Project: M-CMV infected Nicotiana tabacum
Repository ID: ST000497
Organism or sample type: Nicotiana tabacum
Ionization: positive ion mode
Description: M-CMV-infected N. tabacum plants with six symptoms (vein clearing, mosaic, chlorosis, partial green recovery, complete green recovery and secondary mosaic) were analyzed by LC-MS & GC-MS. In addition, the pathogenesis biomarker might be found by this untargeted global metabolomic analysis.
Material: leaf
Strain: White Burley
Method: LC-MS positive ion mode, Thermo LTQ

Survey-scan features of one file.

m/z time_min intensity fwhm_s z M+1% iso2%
823.5 4.57 2.9e4 3 - - -
904.4 4.57 2.9e4 2 - - -
970.5 4.57 2.6e4 1 - - -
922.3 4.57 2.0e4 2 - - -
543.2 4.57 1.7e4 2 - - -
537.3 4.57 1.6e4 6 - - -
929.7 4.57 1.3e4 3 - - -
927.9 4.57 5.4e4 2 - - -
920.6 4.57 2.3e4 2 - - -
882.2 4.57 1.6e4 3 - - -
752.6 4.57 1.5e4 1 - - -
507.5 4.57 1.4e4 4 - - -
377.2 4.58 3.8e4 2 - - -
378.3 4.58 2.1e4 2 - - -
501.9 4.58 1.8e4 3 - - -
461.4 4.58 1.6e4 3 - - -
687.9 4.58 1.5e4 3 - - -
290.3 4.59 3.7e4 2 - - -
236.1 4.59 2.5e4 2 - - -
215.2 4.59 2.4e4 2 - - -
214.2 4.59 2.3e4 2 - - -
237.2 4.59 2.0e4 2 - - -
313.3 4.59 1.7e4 2 - - -
468.4 4.59 1.5e4 2 - - -
311.3 4.59 1.5e4 4 - - -
669.5 4.59 1.4e4 3 1 47 -
218.2 4.59 2.8e4 4 - - -
312.3 4.59 1.6e4 3 - - -
272.3 4.60 2.5e4 4 - - -
261.3 4.60 2.4e4 2 - - -
253.1 4.60 1.9e4 2 - - -
257.1 4.61 1.7e4 3 - - -
469.2 4.61 1.6e4 3 - - -
843.5 4.61 1.5e4 4 - - -
821.6 4.61 1.5e4 2 - - -
536.3 4.61 1.5e4 8 - - -
282.1 4.61 1.4e4 4 - - -
827.5 4.61 4.6e4 2 1 42 -
431.7 4.61 4.0e4 3 - - -
256.2 4.61 3.2e4 4 - - -
903.0 4.61 2.8e4 4 - - -
436.2 4.61 2.4e4 4 - - -
437.0 4.61 2.0e4 3 - - -
804.5 4.61 1.8e4 2 - - -
528.3 4.61 1.6e4 2 - - -
370.3 4.61 1.3e4 4 - - -
268.1 4.62 5.4e4 2 - - -
207.3 4.62 4.7e4 3 - - -
438.1 4.62 2.2e4 2 - - -
342.4 4.62 2.0e4 2 - - -
371.2 4.62 1.9e4 4 - - -
416.5 4.62 1.5e4 3 - - -
763.4 4.62 1.4e4 6 - - -
144.2 4.63 3.0e4 2 - - -
254.2 4.63 2.7e4 3 - - -
424.1 4.63 1.6e4 1 - - -
880.2 4.63 1.4e4 5 - - -
105.3 4.63 4.6e4 5 - - -
386.3 4.63 4.3e4 2 - - -
702.5 4.63 3.6e4 4 - - -
230.2 4.63 3.4e4 3 - - -
817.4 4.63 1.5e4 3 1 40 -
389.2 4.64 6.9e4 2 - - -
391.2 4.64 6.7e4 3 1 31 -
967.1 4.64 5.9e4 1 - - -
388.3 4.64 3.8e4 2 - - -
395.3 4.64 2.9e4 2 - - -
563.1 4.64 2.8e4 2 1 24 -
387.4 4.64 2.3e4 3 - - -
761.4 4.64 1.7e4 8 - - -
518.2 4.64 1.6e4 3 - - -
777.5 4.64 1.5e4 3 - - -
313.3 4.65 2.5e4 4 - - -
309.2 4.65 2.2e4 4 - - -
320.2 4.65 2.2e4 2 - - -
393.4 4.65 2.1e4 2 - - -
373.3 4.65 1.7e4 2 - - -
308.1 4.65 1.6e4 3 - - -
273.2 4.65 1.5e4 2 - - -
375.3 4.65 1.4e4 3 - - -
261.2 4.66 4.1e4 2 - - -
255.4 4.66 2.5e4 3 - - -
286.2 4.66 1.9e4 3 - - -
462.4 4.66 1.5e4 3 - - -
284.3 4.66 1.4e4 4 - - -
262.3 4.66 1.3e4 8 - - -
86.3 4.66 5.0e4 8 - - -
257.2 4.66 2.8e4 3 - - -
739.5 4.66 1.4e4 3 - - -
268.3 4.67 7.4e4 2 - - -
337.4 4.67 6.2e4 2 1 30 -
269.3 4.67 3.7e4 3 - - -
815.6 4.67 2.6e4 2 - - -
335.4 4.67 2.4e4 3 - - -
645.5 4.67 2.2e4 4 - - -
190.1 4.67 2.0e4 19 - - -
224.1 4.67 1.9e4 7 - - -
842.8 4.67 1.9e4 5 - - -
814.5 4.67 1.9e4 3 - - -
425.4 4.67 1.5e4 7 - - -
401.5 4.67 1.5e4 5 - - -
881.4 4.67 1.3e4 8 - - -
431.3 4.68 4.0e4 2 - - -
329.7 4.68 3.1e4 4 - - -
844.5 4.68 2.2e4 4 - - -
909.9 4.68 2.1e4 2 - - -
270.3 4.68 1.9e4 3 - - -
527.5 4.68 1.8e4 5 - - -
267.3 4.68 1.6e4 7 - - -
760.3 4.69 1.5e4 3 - - -
465.4 4.69 1.5e4 2 - - -
466.1 4.69 6.8e4 2 1 30 -
441.4 4.69 6.6e4 2 - - -
471.5 4.69 3.8e4 2 1 30 -
157.1 4.69 1.8e4 12 - - -
510.2 4.69 1.6e4 3 1 38 -
106.9 4.69 1.6e4 12 - - -
667.6 4.69 1.4e4 5 1 65 -
646.4 4.69 1.4e4 2 - - -
833.0 4.69 1.4e4 3 - - -
251.2 4.69 1.3e4 4 - - -
390.4 4.70 3.7e4 3 - - -
174.1 4.70 2.5e4 3 - - -
734.2 4.70 2.1e4 2 - - -
411.3 4.70 2.0e4 2 - - -
235.1 4.71 5.9e4 2 - - -
389.4 4.71 5.5e4 2 - - -
236.1 4.71 2.5e4 7 - - -
191.1 4.71 2.1e4 7 - - -
525.5 4.71 1.8e4 3 - - -
540.3 4.71 1.5e4 7 - - -
412.4 4.71 1.5e4 3 - - -
300.2 4.72 2.7e4 7 - - -
904.0 4.72 2.5e4 12 - - -
523.6 4.72 1.7e4 3 - - -
792.6 4.72 1.4e4 4 - - -
669.6 4.72 1.4e4 5 - - -
239.2 4.73 5.2e4 2 - - -
339.4 4.73 4.7e4 2 - - -
338.3 4.73 2.7e4 2 - - -
368.2 4.73 2.1e4 2 - - -
909.4 4.73 1.8e4 3 - - -
317.3 4.73 1.7e4 3 - - -
545.6 4.74 2.3e4 4 1 46 -
139.0 4.74 1.6e4 19 - - -
891.2 4.74 1.5e4 4 - - -
501.4 4.75 4.9e4 3 - - -
931.7 4.75 1.4e4 4 - - -
588.2 4.76 2.3e4 3 1 31 -
293.2 4.76 2.1e4 2 - - -
558.4 4.76 1.4e4 3 - - -
888.1 4.76 1.3e4 4 - - -
863.2 4.76 3.1e4 2 - - -
389.4 4.76 2.8e4 3 - - -
969.4 4.76 2.5e4 6 - - -
816.6 4.76 1.6e4 4 - - -
419.2 4.76 1.6e4 2 - - -
804.7 4.77 4.9e4 3 - - -
252.3 4.77 2.4e4 2 - - -
231.0 4.77 2.2e4 3 - - -
849.3 4.77 1.9e4 4 - - -
442.3 4.77 1.5e4 2 - - -
839.5 4.77 1.4e4 18 - - -
420.1 4.77 1.4e4 3 - - -
611.0 4.77 1.4e4 4 - - -
343.3 4.77 1.3e4 9 - - -
667.6 4.77 1.3e4 6 - - -
418.5 4.77 1.3e4 2 - - -
479.3 4.78 4.2e4 2 - - -
474.2 4.78 2.9e4 3 1 32 -
566.5 4.78 2.5e4 3 - - -
480.5 4.78 2.3e4 2 1 33 -
263.2 4.78 2.0e4 4 - - -
567.6 4.78 1.7e4 3 1 58 -
118.1 4.78 2.5e4 12 - - -
255.3 4.78 1.8e4 4 - - -
686.2 4.78 1.6e4 8 1 54 -
167.0 4.79 2.3e4 26 - - -
739.8 4.79 1.4e4 3 - - -
359.3 4.80 2.1e4 4 - - -
587.6 4.80 1.6e4 4 - - -
975.8 4.80 1.6e4 3 - - -
851.2 4.81 5.2e4 2 1 63 20
789.5 4.81 3.3e4 23 - - -
879.6 4.81 3.0e4 2 - - -
850.5 4.81 2.4e4 4 - - -
115.0 4.81 1.9e4 30 - - -
527.5 4.81 2.3e4 4 1 55 -
575.5 4.81 2.1e4 4 - - -
453.7 4.81 1.7e4 4 - - -
325.4 4.81 1.4e4 5 - - -
730.2 4.81 1.4e4 2 - - -
529.3 4.81 1.3e4 4 - - -
735.6 4.81 1.3e4 5 - - -
761.5 4.81 1.3e4 4 - - -
521.2 4.81 1.3e4 6 - - -
373.4 4.82 5.2e4 2 - - -
385.4 4.82 3.9e4 2 - - -
356.1 4.82 3.6e4 3 - - -
570.2 4.82 2.8e4 2 - - -
710.3 4.82 2.7e4 2 - - -
713.3 4.82 2.5e4 2 1 44 -
628.8 4.82 2.3e4 2 - - -
382.3 4.82 2.2e4 3 - - -
996.9 4.82 2.2e4 3 - - -
695.6 4.82 2.0e4 3 - - -
688.9 4.82 1.8e4 3 - - -
955.7 4.82 1.6e4 4 - - -
819.2 4.82 1.5e4 8 - - -
727.6 4.82 1.4e4 3 - - -
715.3 4.82 1.4e4 4 - - -
656.5 4.83 7.2e4 3 - - -
227.2 4.83 5.5e4 2 - - -
838.3 4.83 5.5e4 2 - - -
677.0 4.83 3.4e4 2 - - -
362.4 4.83 3.4e4 3 - - -
393.2 4.83 3.3e4 2 - - -
723.3 4.83 2.6e4 3 - - -
395.4 4.83 2.6e4 3 - - -
659.0 4.83 2.1e4 4 - - -
328.2 4.83 2.0e4 3 - - -
682.3 4.83 1.7e4 3 - - -
670.8 4.83 1.5e4 4 - - -
785.6 4.83 1.4e4 5 - - -
733.7 4.83 1.4e4 4 - - -
497.5 4.83 1.3e4 7 - - -
315.3 4.84 4.1e4 2 - - -
220.1 4.84 4.0e4 3 - - -
92.2 4.84 2.5e4 4 - - -
886.2 4.84 1.8e4 3 - - -
987.7 4.84 1.7e4 3 - - -
537.4 4.84 1.6e4 4 - - -
803.4 4.84 1.3e4 7 - - -
988.5 4.84 3.8e4 3 - - -
505.5 4.84 3.0e4 3 - - -
595.1 4.84 2.3e4 3 - - -
504.4 4.84 2.0e4 3 - - -
856.6 4.84 1.9e4 2 1 80 -
506.4 4.84 1.8e4 6 - - -
971.3 4.84 1.6e4 3 - - -
876.5 4.84 1.4e4 2 - - -
272.2 4.85 3.5e4 2 - - -
509.1 4.85 3.1e4 2 - - -
313.2 4.85 2.4e4 2 - - -
880.2 4.85 1.9e4 2 - - -
323.4 4.85 1.5e4 5 - - -
522.3 4.85 1.3e4 5 - - -
511.5 4.85 1.3e4 6 - - -
881.1 4.86 2.7e4 1 - - -
992.2 4.86 1.8e4 3 - - -
816.5 4.86 1.7e4 2 - - -
407.4 4.86 1.5e4 5 - - -
884.5 4.86 1.3e4 2 - - -
588.4 4.87 4.0e4 3 1 30 -
593.5 4.87 2.8e4 2 - - -
812.7 4.87 2.3e4 4 1 77 -
236.2 4.87 2.2e4 7 - - -
129.1 4.87 1.9e4 21 - - -
579.5 4.87 1.7e4 6 - - -
464.3 4.87 1.7e4 4 - - -
903.4 4.87 2.4e4 5 - - -
879.0 4.87 2.4e4 6 - - -
896.8 4.87 1.8e4 3 - - -
290.4 4.88 2.8e4 2 - - -
363.4 4.88 2.6e4 4 - - -
910.5 4.88 2.3e4 3 - - -
433.4 4.88 1.8e4 6 - - -
278.5 4.89 5.1e4 4 - - -
250.3 4.89 3.1e4 3 - - -
445.3 4.89 2.4e4 2 - - -
173.1 4.89 2.0e4 9 - - -
436.3 4.89 1.8e4 3 - - -
952.2 4.89 1.6e4 3 - - -
788.5 4.89 5.7e4 40 - - -
477.4 4.89 1.5e4 3 - - -
348.2 4.90 5.6e4 2 - - -
331.3 4.90 4.7e4 2 - - -
332.2 4.90 2.8e4 2 - - -
726.3 4.90 2.0e4 2 - - -
761.6 4.91 4.5e4 5 - - -
901.3 4.91 1.9e4 1 - - -
731.6 4.91 1.8e4 3 1 68 -
885.3 4.91 1.5e4 2 - - -
494.4 4.91 1.3e4 7 - - -
377.4 4.91 5.6e4 2 1 29 -
542.1 4.91 2.8e4 2 - - -
373.3 4.91 2.7e4 7 - - -
286.5 4.92 4.1e4 5 - - -
339.4 4.92 4.0e4 3 - - -
322.2 4.92 3.7e4 3 - - -
342.1 4.92 2.3e4 2 - - -
413.4 4.92 2.0e4 18 - - -
547.5 4.92 1.4e4 2 - - -
223.2 4.93 4.9e4 2 - - -
524.2 4.93 2.5e4 3 - - -
408.3 4.93 1.9e4 2 - - -
529.6 4.94 4.0e4 4 1 37 -
985.9 4.94 1.9e4 3 - - -
859.5 4.94 1.6e4 6 - - -
971.5 4.94 1.5e4 2 - - -
763.2 4.94 7.3e4 3 - - -
195.1 4.94 5.9e4 3 - - -
295.6 4.94 4.0e4 5 - - -
730.6 4.94 3.0e4 3 - - -
779.9 4.94 2.5e4 2 - - -
722.7 4.94 2.5e4 5 1 74 -
418.1 4.94 2.5e4 3 - - -
370.4 4.94 2.4e4 3 - - -
420.4 4.94 2.3e4 3 - - -
733.1 4.94 2.2e4 5 - - -
523.3 4.94 2.2e4 4 - - -
417.0 4.94 2.0e4 3 - - -
461.4 4.94 2.0e4 7 - - -
443.4 4.94 1.4e4 9 - - -
462.4 4.94 1.3e4 9 - - -
409.4 4.95 6.9e4 2 1 43 20
227.2 4.95 5.5e4 2 - - -
313.3 4.95 5.3e4 2 - - -
375.4 4.95 5.2e4 2 - - -
602.3 4.95 4.8e4 2 1 25 -
676.6 4.95 3.4e4 2 - - -
415.3 4.95 2.5e4 2 - - -
690.6 4.95 2.3e4 2 - - -
725.3 4.95 2.2e4 3 - - -
308.3 4.95 2.2e4 6 - - -
706.3 4.95 2.1e4 2 - - -
416.2 4.95 2.0e4 2 - - -
417.3 4.95 2.0e4 3 - - -
717.5 4.95 1.8e4 2 - - -
608.5 4.95 1.6e4 4 - - -
777.6 4.95 1.5e4 2 - - -
594.4 4.95 1.5e4 6 - - -
423.4 4.95 1.4e4 6 - - -
697.2 4.95 1.4e4 3 - - -
727.5 4.95 1.4e4 3 - - -
675.5 4.95 1.3e4 2 - - -
371.4 4.96 7.2e4 2 - - -
372.3 4.96 4.9e4 5 - - -
691.6 4.96 4.0e4 2 1 33 -
722.2 4.96 3.0e4 3 - - -
775.0 4.96 2.6e4 3 - - -
732.0 4.96 2.3e4 2 - - -
386.3 4.96 1.8e4 4 - - -
774.1 4.96 1.7e4 3 - - -
454.6 4.96 1.5e4 4 - - -
553.5 4.96 1.4e4 4 - - -
926.9 4.96 1.4e4 2 - - -
836.8 4.96 1.3e4 4 - - -
997.6 4.96 6.4e4 3 - - -
686.4 4.96 5.3e4 2 1 52 -
277.3 4.96 5.2e4 2 - - -
368.2 4.96 3.5e4 2 - - -
805.4 4.96 2.5e4 3 - - -
242.2 4.96 1.8e4 7 - - -
555.4 4.96 1.7e4 3 - - -
978.8 4.96 1.5e4 3 - - -
463.2 4.96 1.3e4 6 - - -
219.2 4.97 1.8e4 5 - - -
248.2 4.98 2.2e4 2 - - -
401.5 4.98 2.2e4 4 - - -
525.5 4.98 1.9e4 6 1 46 -
247.2 4.98 1.7e4 7 - - -
421.2 4.98 1.5e4 5 - - -
536.3 4.98 1.5e4 5 - - -
811.8 4.98 1.4e4 3 - - -
396.3 4.98 1.3e4 15 - - -
639.9 4.98 1.3e4 3 - - -
912.5 4.99 5.2e4 3 - - -
309.3 4.99 3.7e4 2 - - -
599.5 4.99 3.5e4 6 1 62 -
390.8 4.99 2.4e4 3 - - -
335.3 4.99 2.0e4 4 - - -
295.2 4.99 4.8e4 6 - - -
300.2 4.99 4.7e4 3 - - -
235.2 4.99 4.6e4 2 - - -
342.2 4.99 3.1e4 3 - - -
903.5 4.99 3.0e4 3 - - -
257.2 4.99 1.7e4 2 - - -
364.3 4.99 1.7e4 15 - - -
565.4 4.99 1.5e4 4 - - -
610.1 4.99 1.3e4 12 - - -
492.3 4.99 1.3e4 5 - - -
183.1 5.00 6.3e4 2 - - -
312.2 5.00 5.0e4 2 - - -
464.4 5.00 2.9e4 3 - - -
617.6 5.00 2.7e4 5 1 63 -
194.4 5.00 2.7e4 3 - - -
466.0 5.00 1.9e4 4 - - -
832.6 5.00 1.8e4 6 - - -
612.3 5.01 1.6e4 6 - - -
653.8 5.01 1.3e4 4 - - -
355.4 5.02 3.4e4 2 - - -
299.3 5.02 2.7e4 3 - - -
456.3 5.02 1.8e4 2 - - -
469.5 5.02 1.6e4 4 - - -
520.3 5.02 1.4e4 18 - - -
266.2 5.02 5.2e4 2 - - -
322.1 5.02 4.2e4 3 - - -
815.8 5.02 2.7e4 4 1 40 -
812.7 5.02 2.3e4 9 - - -
